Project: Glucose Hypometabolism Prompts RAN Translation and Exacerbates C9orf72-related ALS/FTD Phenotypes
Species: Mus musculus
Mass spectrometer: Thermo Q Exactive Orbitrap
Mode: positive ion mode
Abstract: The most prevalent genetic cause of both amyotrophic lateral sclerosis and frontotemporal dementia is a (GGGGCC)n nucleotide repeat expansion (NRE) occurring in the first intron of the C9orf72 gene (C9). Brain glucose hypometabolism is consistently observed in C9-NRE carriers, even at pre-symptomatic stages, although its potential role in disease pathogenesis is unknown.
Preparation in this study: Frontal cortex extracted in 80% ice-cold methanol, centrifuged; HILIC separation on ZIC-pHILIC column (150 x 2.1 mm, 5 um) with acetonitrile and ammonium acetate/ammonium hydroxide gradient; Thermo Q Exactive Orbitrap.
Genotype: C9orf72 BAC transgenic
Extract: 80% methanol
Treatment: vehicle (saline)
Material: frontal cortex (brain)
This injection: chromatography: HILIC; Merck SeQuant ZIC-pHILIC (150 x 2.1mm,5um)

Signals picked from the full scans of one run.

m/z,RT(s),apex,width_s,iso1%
118.086,297,6.6e5,165,-
171.112,299,5.6e5,167,-
124.086,302,5.3e5,16,11
232.153,304,5.1e6,16,13
150.112,304,3.3e6,7,6
247.166,306,1.3e6,207,-
83.060,307,5.6e6,27,-
95.060,307,6.8e5,24,-
163.132,308,2.9e6,65,-
123.055,310,1.6e6,36,-
114.091,310,1.2e6,10,-
268.088,311,2.7e6,20,-
312.109,311,5.2e5,24,-
268.079,311,4.9e5,18,-
268.091,312,1.9e6,15,-
81.045,312,1.5e6,8,-
268.083,312,9.9e5,17,-
565.166,312,4.2e5,14,28
105.042,313,6.0e5,12,-
290.084,313,4.7e5,13,-
268.103,314,3.7e8,19,11
479.190,314,2.7e6,23,-
543.184,314,8.2e5,17,22
309.129,314,6.0e5,19,-
234.076,314,5.7e5,19,-
114.091,316,1.1e6,8,-
171.112,316,9.0e5,22,-
180.137,318,1.9e6,41,12
118.086,318,8.0e5,14,-
294.099,318,5.5e5,26,-
480.193,318,4.9e5,24,-
83.060,323,5.1e6,10,-
172.132,323,8.1e5,13,10
137.058,323,7.2e5,11,6
118.086,324,8.8e5,11,-
229.154,324,6.4e5,11,12
136.061,325,4.0e7,16,6
236.164,325,1.0e6,24,19
177.088,325,6.0e5,24,10
114.091,326,1.1e6,9,-
124.087,326,6.0e5,174,7
113.070,326,4.6e5,12,-
83.060,334,4.5e6,12,-
95.060,334,6.5e5,97,6
130.086,335,5.0e5,6,-
114.070,337,6.0e5,13,2
114.061,337,4.8e5,9,-
172.119,338,1.4e6,16,7
228.121,338,4.2e5,13,4
114.066,339,7.5e7,16,0
227.124,339,1.9e7,13,9
115.069,339,3.4e6,13,2
115.063,339,9.2e5,13,5
136.048,340,1.3e6,14,5
130.086,340,7.2e5,5,8
146.117,342,2.4e7,16,0
147.120,342,1.8e6,16,3
114.091,342,9.6e5,9,-
114.071,342,5.1e5,7,13
83.060,344,4.2e6,16,-
102.127,344,5.0e5,7,-
218.138,351,8.3e6,14,10
102.127,351,6.8e5,14,7
158.117,354,2.2e6,14,8
81.045,354,1.4e6,36,-
144.982,354,5.0e5,48,-
143.081,355,4.8e5,12,8
241.154,356,3.6e6,18,13
138.054,356,7.2e5,13,7
234.076,359,6.9e5,13,7
159.027,360,5.4e5,4,-
229.154,363,1.5e6,15,10
171.112,363,9.5e5,57,-
104.070,363,6.6e5,23,5
159.027,364,5.1e6,5,-
175.001,364,1.2e6,5,-
105.042,364,5.9e5,55,-
310.146,366,4.3e5,9,9
139.050,368,6.9e5,13,7
137.045,372,5.8e7,15,5
83.060,372,4.1e6,21,-
178.072,372,1.2e6,14,9
273.083,372,1.0e6,11,10
138.042,372,8.9e5,8,5
159.027,373,1.3e7,17,6
200.054,373,3.7e6,18,7
271.073,373,1.4e6,9,13
295.065,374,6.1e6,13,10
175.001,374,3.6e6,17,6
181.009,375,6.2e5,15,-
83.060,377,3.8e6,6,-
195.098,377,1.6e6,21,-
114.091,379,1.1e6,53,-
138.049,381,2.1e6,9,-
163.132,382,3.3e6,115,-
102.066,384,5.6e5,11,4
182.081,388,5.8e5,19,9
144.101,390,2.5e6,8,8
178.122,390,9.3e5,36,-
262.164,395,2.9e6,9,13
76.075,396,2.2e6,12,-
196.133,396,2.1e6,36,12
196.080,396,4.1e5,10,7
166.086,398,2.0e7,12,10
120.080,398,4.3e6,10,9
268.103,398,9.1e5,47,-
207.112,398,4.9e5,12,14
76.076,399,2.2e6,6,3
144.982,399,4.7e5,27,-
118.122,402,1.7e6,14,7
105.042,402,7.1e5,41,-
83.060,404,4.8e6,30,-
205.120,405,6.9e5,10,-
204.122,407,2.2e8,14,10
133.105,407,1.4e6,6,-
86.096,407,1.3e6,6,6
76.075,407,5.2e5,6,-
181.028,408,1.6e6,101,-
132.101,409,2.6e7,13,6
173.128,409,8.6e5,13,11
104.070,409,4.8e5,14,-
136.075,410,1.5e6,16,9
152.106,410,8.4e5,18,10
136.061,410,6.4e5,11,-
114.066,412,1.5e6,94,-
114.091,413,1.0e6,13,-
118.081,415,5.4e5,9,-
235.164,417,4.3e5,9,-
138.049,418,2.3e6,6,6
118.086,419,9.1e7,11,5
176.139,419,8.7e6,11,8
104.070,419,7.0e5,11,-
291.069,422,1.2e7,19,11
559.148,422,3.8e6,14,23
537.167,422,2.4e6,11,24
114.091,422,1.0e6,15,-
575.122,422,4.5e5,14,26
137.045,423,5.1e7,14,6
269.087,423,3.2e7,14,11
307.042,423,3.7e6,19,10
332.095,423,3.2e6,16,12
242.099,423,2.3e6,11,10
178.072,423,1.1e6,14,8
138.042,423,7.3e5,11,6
220.117,424,6.0e6,12,10
83.060,425,4.2e6,10,-
327.140,425,3.9e6,16,13
248.148,427,2.9e6,11,13
95.060,427,5.4e5,75,-
133.105,429,9.7e5,10,5
151.086,429,5.6e5,9,-
155.053,432,2.2e6,10,3
133.072,432,4.4e5,11,-
151.086,433,6.0e5,11,9
136.061,434,6.5e5,19,7
162.076,435,5.5e6,10,6
138.054,438,7.2e6,12,7
171.076,443,7.5e5,12,7
245.160,445,1.4e6,12,11
141.065,450,4.8e6,12,7
133.031,450,4.5e5,4,-
112.050,451,2.0e6,13,4
188.070,451,1.2e6,14,13
302.145,451,4.4e5,10,11
205.096,453,2.8e6,14,12
266.074,453,6.6e5,12,10
244.092,454,4.4e6,13,10
487.176,454,6.6e5,9,20
133.031,455,1.2e6,7,4
150.058,457,1.2e7,12,0
83.060,457,2.8e6,8,-
151.061,457,6.7e5,12,8
83.060,460,2.8e6,7,-
181.028,464,1.7e6,37,-
203.138,467,1.4e6,12,9
227.085,468,6.5e5,13,6
282.118,470,2.3e6,17,12
176.128,470,5.7e5,12,10
83.060,471,2.6e6,8,-
74.096,471,5.2e5,60,5
130.086,472,2.6e6,11,7
148.096,472,5.2e5,13,7
171.112,476,1.0e6,35,9
104.070,476,1.0e6,69,5
144.982,476,8.4e5,57,-
83.060,480,2.7e6,14,-
151.075,481,1.2e6,20,-
163.132,482,3.5e6,78,-
187.107,482,1.7e6,11,9
182.117,482,6.8e5,35,12
136.061,482,5.9e5,44,-
118.086,485,1.4e7,12,6
104.107,485,5.2e6,5,-
160.096,485,9.6e5,6,9
72.081,485,5.5e5,11,6
212.094,486,2.6e6,104,8
241.154,486,2.6e6,13,12
166.086,486,7.7e5,17,10
70.065,486,5.1e5,6,6
159.112,486,4.7e5,11,7
198.088,487,3.5e6,10,6
130.159,487,1.5e6,106,-
116.070,488,6.8e7,10,6
194.117,488,7.9e5,27,-
157.097,488,6.2e5,10,8
203.138,488,6.0e5,10,12
104.107,490,7.0e7,5,-
284.098,490,3.4e6,12,11
306.080,490,2.8e6,11,10
181.028,490,2.0e6,57,-
152.056,490,1.9e6,12,5
222.054,490,1.1e6,179,10
322.053,490,9.2e5,10,10
231.169,491,2.0e6,10,12
168.101,491,2.0e6,32,10
170.092,491,1.4e6,15,-
114.091,492,1.1e6,63,-
123.055,492,1.0e6,16,-
165.050,492,9.1e5,110,-
219.097,492,4.0e5,12,9
104.102,493,6.9e5,6,-
229.154,494,6.9e5,16,13
104.103,496,9.0e5,6,-
148.113,496,8.4e5,10,7
105.104,498,5.2e5,10,-
104.107,501,1.5e8,5,-
105.104,501,5.4e5,6,-
114.066,502,1.2e6,11,-
160.133,502,5.4e5,4,-
81.044,505,9.5e5,7,-
95.060,505,4.3e5,33,-
105.104,507,5.0e5,9,-
162.112,510,2.2e8,7,8
160.133,510,1.9e7,7,8
83.060,510,3.7e6,24,-
163.109,510,7.9e5,7,-
146.117,511,2.3e7,6,7
168.101,513,3.5e6,6,11
114.091,514,1.1e6,14,-
104.107,515,3.1e8,7,6
105.110,515,1.8e7,12,2
265.211,515,1.1e6,5,-
207.206,516,1.1e6,5,-
270.201,516,8.5e5,6,10
104.107,518,3.1e8,11,6
265.111,524,5.3e5,18,13
86.096,524,4.8e5,6,-
161.091,524,4.4e5,5,-
182.081,525,5.3e6,13,9
148.113,525,7.7e5,21,-
136.075,525,6.9e5,11,9
206.077,525,5.3e5,173,-
165.054,525,4.6e5,14,12
114.091,528,1.0e6,18,-
165.050,528,9.0e5,63,14
181.028,529,1.8e6,41,-
114.066,529,1.2e6,17,-
122.081,530,5.5e6,13,4
83.060,530,2.2e6,10,-
161.092,530,2.0e6,10,6
136.061,530,4.9e5,13,-
86.096,531,2.5e6,10,-
81.045,531,9.9e5,82,-
173.091,531,4.5e5,13,8
105.042,535,8.8e5,46,5
241.049,535,4.9e5,136,-
139.050,537,1.5e6,12,7
187.036,537,4.3e5,10,4
118.086,538,3.6e6,22,5
170.092,538,3.0e6,10,12
86.096,538,2.5e6,13,6
175.107,540,2.0e6,17,7
247.166,540,5.5e5,49,13
244.128,540,5.3e5,13,12
83.060,542,2.2e6,18,-
157.060,542,1.5e6,10,6
203.102,547,5.5e5,12,8
213.098,547,5.0e5,21,6
104.107,548,5.8e6,17,-
106.086,548,3.2e6,5,-
114.066,548,1.2e6,17,-
136.061,548,5.5e5,103,-
176.091,549,3.1e6,10,8
385.127,549,9.8e5,12,14
106.086,551,4.9e6,4,-
104.070,552,1.7e6,31,4
252.143,552,4.7e5,12,12
106.086,555,6.4e6,9,5
126.102,555,1.8e6,23,-
144.982,555,1.1e6,40,-
247.139,555,4.1e5,12,9
146.980,559,4.6e5,40,-
112.087,559,4.1e5,34,7
171.112,560,9.1e5,37,-
219.097,560,7.5e5,8,9
166.053,560,4.3e5,9,5
163.132,561,3.7e6,63,-
114.066,561,1.4e6,5,-
133.073,561,5.2e5,4,-
123.055,562,1.1e6,92,-
83.060,564,3.1e6,45,-
336.086,564,6.2e5,6,-
280.091,565,5.4e6,9,8
296.065,565,7.6e5,10,12
362.082,565,4.2e5,10,-
537.193,566,2.0e6,6,18
258.098,566,7.9e5,11,-
515.211,567,2.3e6,7,17
668.262,567,6.6e5,6,-
411.160,567,6.2e5,8,-
646.280,567,5.8e5,6,29
258.109,568,1.1e8,12,9
542.229,568,6.8e5,8,-
389.178,570,1.1e7,11,13
520.247,570,1.0e6,10,18
90.055,571,3.7e6,8,-
651.316,571,8.3e5,10,23
132.071,573,5.5e6,16,-
132.069,573,2.4e6,16,5
547.266,573,4.6e5,16,11
678.334,574,4.2e5,16,31
132.076,576,9.0e8,29,0
133.073,576,9.1e6,23,5
264.142,576,2.1e6,14,-
787.421,576,5.3e5,10,42
263.145,577,1.0e8,14,9
133.079,577,3.8e7,28,2
525.283,577,5.9e6,11,21
154.058,577,3.5e6,20,-
285.127,577,1.5e6,17,11
416.196,577,1.1e6,14,-
136.047,577,9.0e5,16,-
656.352,577,8.6e5,11,24
394.214,577,6.1e5,12,-
132.086,578,1.1e6,30,-
132.116,578,5.6e5,11,-
170.032,578,4.4e5,12,-
132.083,579,2.5e6,28,-
132.093,579,7.4e5,6,-
132.061,579,6.9e5,30,-
132.057,579,5.3e5,12,-
115.069,580,4.2e5,53,-
132.072,582,4.8e6,13,-
129.066,583,7.0e6,16,5
132.084,583,1.4e6,28,-
114.066,584,1.0e7,25,-
276.143,584,9.6e5,12,16
132.101,584,6.2e5,15,-
132.090,584,5.9e5,24,-
132.080,585,3.8e6,29,-
217.129,585,8.2e5,16,-
190.129,585,7.0e5,24,-
230.095,586,2.3e6,15,11
114.091,586,1.1e6,47,-
361.164,586,8.4e5,12,-
343.163,586,6.2e5,33,-
90.055,588,1.1e7,15,4
120.065,588,8.2e6,12,4
131.081,589,4.2e5,13,-
114.091,590,1.2e6,11,-
102.055,590,5.0e5,13,-
262.127,591,6.0e5,10,-
146.092,595,6.0e6,12,6
90.055,596,4.0e6,12,-
130.050,599,4.2e5,5,-
104.070,600,2.5e6,4,-
247.057,600,1.2e6,11,7
132.101,600,5.6e5,5,-
146.980,601,5.0e5,15,-
248.112,602,1.5e6,9,10
144.982,602,1.1e6,16,-
191.040,604,4.3e5,6,-
169.058,605,3.1e6,7,6
128.017,605,4.2e5,4,-
156.076,606,1.3e7,19,7
176.102,606,6.1e6,10,7
101.071,606,7.9e5,5,-
84.044,607,1.4e6,5,-
123.055,607,1.1e6,15,-
104.067,608,9.1e5,6,-
147.069,610,2.3e6,12,-
87.044,611,1.2e7,4,-
126.015,611,5.7e5,17,-
147.076,612,3.8e8,15,6
130.049,612,1.0e8,15,5
171.076,612,1.1e7,14,8
84.044,612,2.1e6,6,5
293.144,612,1.4e6,13,11
126.016,612,1.3e6,8,-
315.157,612,4.7e5,36,-
131.047,612,4.4e5,14,-
272.090,613,2.0e6,11,8
104.074,613,1.6e6,15,-
101.071,613,1.5e6,13,-
543.173,613,7.3e5,9,9
668.187,613,4.3e5,8,-
148.073,614,2.9e6,15,3
147.070,614,2.7e6,13,-
147.081,614,1.8e6,14,-
397.104,614,7.8e5,9,9
